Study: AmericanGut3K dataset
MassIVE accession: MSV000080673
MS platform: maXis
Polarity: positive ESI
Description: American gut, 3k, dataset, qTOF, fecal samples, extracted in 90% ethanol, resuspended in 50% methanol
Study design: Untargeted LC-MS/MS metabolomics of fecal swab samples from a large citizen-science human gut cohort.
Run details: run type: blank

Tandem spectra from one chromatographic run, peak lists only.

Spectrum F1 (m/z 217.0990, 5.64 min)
97.993:67 159.027:41 167.021:87 174.949:100 175.019:77 176.020:64 188.000:41

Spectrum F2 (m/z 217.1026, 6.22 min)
152.903:8 174.962:8 176.090:5 194.000:7 195.031:10 211.925:8 217.103:100

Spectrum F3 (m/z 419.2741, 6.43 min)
167.143:6 185.064:6 189.055:8 193.192:8 271.038:6 293.131:7 353.315:10 357.935:6 358.982:6 374.169:5 381.315:11 417.289:7 419.272:100

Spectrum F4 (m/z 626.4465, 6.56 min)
112.011:5 245.936:10 247.937:5 248.920:4 265.944:5 287.947:4 289.950:7 351.960:6 414.979:4 416.977:7 478.978:8 494.005:4 539.991:5 622.036:9 623.030:100 624.031:28 626.443:7

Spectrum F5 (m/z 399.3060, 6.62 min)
77.005:8 113.965:10 129.071:16 136.006:9 181.946:10 258.998:6 283.845:5 299.166:11 336.946:9 347.212:10 350.982:6 358.232:7 381.233:5 397.329:7 399.308:100

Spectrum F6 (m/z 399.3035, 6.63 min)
119.048:10 171.046:7 182.969:6 230.932:9 254.822:8 266.946:6 289.182:9 319.191:6 321.228:7 328.214:5 342.219:8 356.215:8 356.978:6 379.295:5 397.285:6 399.308:100

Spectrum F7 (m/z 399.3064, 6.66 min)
82.947:7 123.028:9 189.164:6 231.115:6 315.974:8 321.868:5 335.288:6 359.931:7 381.336:6 396.788:6 397.183:7 397.273:5 397.320:7 399.307:100

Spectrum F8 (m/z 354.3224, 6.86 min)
77.005:19 113.080:26 148.957:17 149.100:22 163.115:28 167.108:24 173.116:30 196.049:24 248.081:23 249.261:18 252.095:19 273.258:22 288.918:33 295.059:20 313.280:21 316.105:26 319.183:29 320.168:20 331.296:55 333.280:22 338.240:29 354.319:100

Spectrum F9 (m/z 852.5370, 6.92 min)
87.046:33 128.952:19 184.879:15 224.059:16 224.898:27 311.265:20 313.182:24 320.875:15 331.143:26 374.143:20 381.786:21 422.748:25 424.354:19 431.933:14 442.858:19 473.272:16 495.673:17 519.271:20 522.813:29 567.243:23 596.259:22 599.272:15 605.343:14 705.433:16 747.469:19 752.401:21 761.563:22 789.069:22 804.915:22 805.536:39 847.590:21 848.539:23 852.540:100

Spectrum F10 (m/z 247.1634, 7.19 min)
121.101:9 124.087:100 135.979:11 148.085:13 162.904:7 165.112:9 189.105:9 206.149:6 224.129:9 247.165:9

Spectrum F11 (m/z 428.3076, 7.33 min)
81.065:23 149.048:16 201.028:34 311.296:11 334.226:17 336.336:18 344.788:11 385.141:11 387.176:26 398.842:11 425.164:18 425.368:17 426.306:11 428.307:100

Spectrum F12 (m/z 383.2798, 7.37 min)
87.043:36 101.097:64 145.040:40 145.106:37 146.045:40 175.076:39 245.087:37 280.824:48 364.312:40 367.334:64 368.334:45 381.329:100

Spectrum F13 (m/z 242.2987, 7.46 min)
85.102:100 107.964:38 173.156:63

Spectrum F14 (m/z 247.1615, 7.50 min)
124.086:100 143.084:10 145.990:6 148.086:19

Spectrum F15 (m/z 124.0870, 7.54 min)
107.061:6 124.086:100

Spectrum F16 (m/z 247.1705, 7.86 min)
124.086:100 125.088:24 144.099:7 148.087:7 162.909:8 165.110:12 189.114:12 203.138:5 206.146:9 247.168:30

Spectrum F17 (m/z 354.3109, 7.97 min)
77.005:8 79.017:11 85.051:12 97.098:7 99.061:8 113.021:9 113.084:6 117.053:6 125.051:12 131.090:17 159.113:8 239.229:8 295.278:10 313.293:17 314.334:6 331.255:7 331.303:100 331.830:8 332.306:10 349.325:14 350.311:7 352.352:7

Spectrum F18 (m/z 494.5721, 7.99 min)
129.101:53 131.120:45 171.008:60 182.160:88 195.075:80 203.134:68 270.308:53 283.171:90 285.732:50 353.268:40 363.177:65 406.498:100 490.739:50

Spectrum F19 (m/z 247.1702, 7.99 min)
124.086:100 126.054:4 165.116:6 189.123:7 206.143:11

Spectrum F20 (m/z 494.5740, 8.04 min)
98.984:7 133.978:5 247.881:4 272.053:5 280.114:4 284.099:4 371.237:6 399.911:4 436.363:3 437.207:5 439.844:3 475.291:5 487.312:6 492.569:4 494.567:100

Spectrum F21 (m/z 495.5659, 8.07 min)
93.068:100 98.983:95 103.038:74 113.061:64 117.071:97 171.018:92 172.942:97 285.814:64 320.838:82 415.236:69 458.252:64 481.341:51 488.962:59 493.228:56 493.313:49

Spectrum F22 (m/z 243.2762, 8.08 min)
85.101:100 127.147:17 195.871:16

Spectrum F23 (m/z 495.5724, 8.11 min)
191.178:15 242.197:13 270.953:20 285.810:13 307.841:18 313.279:22 331.137:10 431.826:10 432.312:10 435.361:11 457.346:12 460.253:10 493.540:11 493.568:17 495.571:100

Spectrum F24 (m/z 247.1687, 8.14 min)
124.085:100 125.096:9 148.093:11 165.113:5 189.121:13 190.111:9 203.015:4

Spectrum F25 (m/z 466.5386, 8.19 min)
115.074:9 127.054:7 160.905:9 182.151:7 223.101:9 230.242:11 230.992:6 239.147:5 283.173:8 305.283:8 380.326:10 383.868:12 406.221:8 407.238:11 461.430:5 466.535:100

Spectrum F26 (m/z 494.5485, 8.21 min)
344.078:81 437.201:69 477.379:100

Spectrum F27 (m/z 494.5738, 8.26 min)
123.116:4 175.141:3 229.039:5 241.002:3 242.289:3 275.950:3 307.100:3 359.032:6 435.364:4 457.338:3 485.803:4 494.568:100

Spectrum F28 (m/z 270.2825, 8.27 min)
83.088:5 98.091:2 118.990:3 125.129:2 127.112:3 137.091:2 143.106:2 158.150:2 213.126:2 217.878:2 231.063:2 251.200:1 253.044:2 258.852:2 262.925:3 268.263:2 270.279:100

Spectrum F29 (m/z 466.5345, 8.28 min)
87.082:8 177.112:7 257.099:6 277.039:5 283.030:5 297.080:7 387.055:5 395.193:10 422.353:5 464.271:8 466.539:100

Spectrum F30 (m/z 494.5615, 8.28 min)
98.983:8 135.117:4 175.148:4 208.127:4 222.107:3 229.007:4 251.046:4 307.114:4 309.097:4 317.150:3 396.662:4 434.302:3 475.397:3 492.565:5 494.566:100

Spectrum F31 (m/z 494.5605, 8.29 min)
82.944:4 91.971:5 99.074:3 290.132:5 303.820:4 335.121:3 399.320:3 449.806:4 454.333:3 494.563:100

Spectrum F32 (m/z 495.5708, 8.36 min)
87.043:8 133.085:11 137.140:11 165.119:10 208.910:9 219.098:9 219.176:14 284.810:9 435.363:7 493.228:16 495.572:100

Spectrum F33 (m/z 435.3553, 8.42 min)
85.101:7 98.984:100 116.992:8 151.079:5 179.972:9 194.999:6 195.078:5 198.985:7 214.984:24 219.000:6 229.006:5 232.998:9 267.166:15 268.097:8 333.818:7 351.076:10 351.203:5 386.189:6 433.306:32

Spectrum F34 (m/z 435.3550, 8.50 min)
98.983:100 116.990:5 127.073:6 127.156:11 180.979:8 195.000:6 196.975:6 208.163:5 214.005:12 214.976:6 215.003:5 229.002:12 267.170:5 297.095:6 391.350:5 416.954:6 433.294:19

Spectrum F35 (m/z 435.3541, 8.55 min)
98.983:100 164.987:5 179.005:22 180.991:5 181.985:4 183.995:6 194.997:6 197.009:13 199.009:7 210.989:14 213.010:10 216.023:7 230.996:5 250.077:6 267.173:12 287.947:4 330.187:6 346.824:6 351.174:5 421.181:8 433.233:7 433.298:30

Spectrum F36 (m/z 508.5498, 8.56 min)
108.080:8 139.104:6 174.915:9 176.058:5 181.930:5 183.168:6 228.201:6 270.307:5 281.881:7 283.172:4 284.297:14 312.299:7 313.143:9 340.801:9 344.135:4 371.229:9 381.323:10 397.754:6 428.916:4 459.091:4 461.263:7 466.700:9 505.330:5 508.546:100

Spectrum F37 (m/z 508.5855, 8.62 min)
99.081:75 115.076:92 168.918:80 189.163:70 215.169:100 234.155:45 245.158:75 256.268:82 282.273:65 282.304:62 285.298:62 357.144:65 377.180:48 379.247:60 443.818:57 459.819:50 466.501:45 474.343:42 493.343:70 493.477:52 505.253:55 506.335:62

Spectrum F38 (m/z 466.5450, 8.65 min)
89.060:68 126.023:73 139.035:95 139.131:46 183.146:95 208.024:57 224.063:76 225.041:76 227.021:54 248.802:81 263.231:49 267.993:59 275.152:59 283.028:100 286.039:57 288.262:51 301.058:51 313.881:51 324.264:78 407.238:43

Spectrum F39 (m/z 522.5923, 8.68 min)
98.983:8 109.031:7 109.100:6 140.065:9 173.078:4 190.901:27 191.898:8 206.871:7 208.913:4 227.198:7 268.299:5 279.805:5 319.249:7 320.154:6 379.171:7 390.010:4 400.004:5 417.056:8 418.338:6 420.797:5 430.340:6 480.511:4 480.812:4 484.397:4 497.399:6 520.409:5 522.598:100

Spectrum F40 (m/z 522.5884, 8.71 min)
81.030:74 85.090:37 123.032:58 131.034:44 181.945:42 190.896:74 192.893:70 207.029:51 208.924:100 257.269:40 282.298:72 298.346:51 299.064:49 326.792:37 332.810:47 359.197:37 381.304:70 416.039:67 478.357:44 502.413:42
